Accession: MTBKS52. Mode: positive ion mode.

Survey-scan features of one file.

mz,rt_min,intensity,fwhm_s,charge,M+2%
631.576,15.24,1.6e1,6,-,-
165.988,15.25,4.3e1,12,-,-
620.588,15.25,3.0e1,12,-,-
622.608,15.25,3.0e1,6,-,-
543.180,15.25,2.4e1,5,-,-
589.521,15.25,2.0e1,5,-,-
580.187,15.25,1.5e1,5,-,-
528.416,15.25,1.2e1,4,-,-
700.653,15.25,1.1e1,3,-,-
223.987,15.25,4.8e1,18,-,-
621.610,15.25,2.2e1,5,-,-
651.647,15.25,1.7e1,5,-,-
111.276,15.25,1.3e1,16,-,-
548.511,15.26,3.8e1,10,-,-
146.982,15.26,3.5e1,3,-,-
543.553,15.26,7.7e0,6,-,-
101.507,15.27,4.0e1,19,-,-
508.265,15.27,3.6e1,7,-,-
485.282,15.27,3.2e1,7,-,-
484.487,15.27,1.6e1,2,-,-
182.960,15.28,5.6e1,4,-,-
165.992,15.28,4.3e1,7,-,-
534.486,15.28,3.1e1,6,-,-
485.269,15.28,2.4e1,7,-,-
100.960,15.28,2.3e1,12,-,-
537.498,15.29,1.9e1,6,-,-
563.532,15.29,1.8e1,3,-,-
558.467,15.29,1.5e1,4,-,-
704.692,15.29,1.4e1,6,-,-
698.623,15.29,1.2e1,4,-,-
137.963,15.29,1.1e1,8,-,-
679.434,15.29,1.1e1,3,-,-
245.878,15.30,4.6e1,5,-,-
566.543,15.30,3.9e1,6,-,-
554.555,15.30,3.5e1,7,-,-
588.540,15.30,3.3e1,8,-,-
498.491,15.30,2.3e1,8,-,-
663.639,15.30,1.6e1,9,-,-
606.587,15.31,4.2e1,4,-,-
596.589,15.31,3.7e1,4,-,-
646.606,15.31,2.6e1,14,-,-
110.018,15.31,2.4e1,10,-,-
577.532,15.31,2.1e1,10,-,-
652.648,15.31,1.5e1,4,-,-
115.965,15.31,5.4e1,20,-,-
538.518,15.31,4.2e1,10,-,-
510.484,15.31,3.4e1,9,-,-
114.015,15.31,3.3e1,13,-,-
664.656,15.31,2.4e1,5,-,-
532.477,15.31,1.7e1,3,-,-
338.334,15.32,3.2e1,4,-,-
314.273,15.32,2.9e1,5,-,-
512.505,15.32,2.6e1,4,-,-
642.550,15.32,2.2e1,3,-,-
256.911,15.32,2.1e1,6,-,-
639.150,15.32,9.1e0,3,-,-
453.774,15.33,5.0e1,6,-,-
620.599,15.33,3.7e1,6,-,-
138.977,15.33,3.2e1,12,-,-
632.602,15.33,2.7e1,4,-,-
564.539,15.34,4.3e1,11,-,-
576.535,15.34,3.8e1,9,-,-
467.271,15.34,3.0e1,4,-,-
623.614,15.34,2.3e1,6,-,-
559.123,15.34,2.2e1,3,-,-
541.540,15.34,2.0e1,4,-,-
525.499,15.34,1.9e1,9,-,-
568.169,15.34,1.3e1,3,-,-
101.505,15.35,4.0e1,16,-,-
636.624,15.35,3.5e1,10,-,-
371.103,15.35,2.4e1,4,-,-
103.955,15.35,2.3e1,10,-,-
497.468,15.35,1.5e1,6,-,-
495.462,15.35,1.2e1,5,-,-
183.962,15.35,9.1e0,3,-,-
564.528,15.36,4.2e1,7,-,-
565.554,15.36,2.8e1,5,-,-
662.632,15.36,2.5e1,5,-,-
113.515,15.36,1.8e1,8,-,-
523.493,15.36,1.8e1,5,-,-
102.505,15.36,1.4e1,11,-,-
494.465,15.36,2.5e1,5,-,-
567.562,15.36,2.4e1,4,-,-
675.645,15.36,1.6e1,3,-,-
124.960,15.36,1.2e1,7,-,-
660.636,15.37,2.8e1,5,-,-
672.622,15.37,2.1e1,7,-,-
569.567,15.37,1.9e1,5,-,-
928.225,15.37,1.5e1,6,-,-
102.126,15.37,1.2e1,4,-,-
101.964,15.37,1.2e1,4,-,-
508.481,15.38,3.6e1,12,-,-
610.604,15.38,3.0e1,5,-,-
470.456,15.38,1.5e1,3,-,-
559.485,15.38,1.2e1,5,-,-
608.587,15.39,3.6e1,6,-,-
482.451,15.39,2.3e1,5,-,-
512.513,15.40,2.9e1,6,-,-
617.573,15.40,2.4e1,5,-,-
563.533,15.40,2.2e1,6,-,-
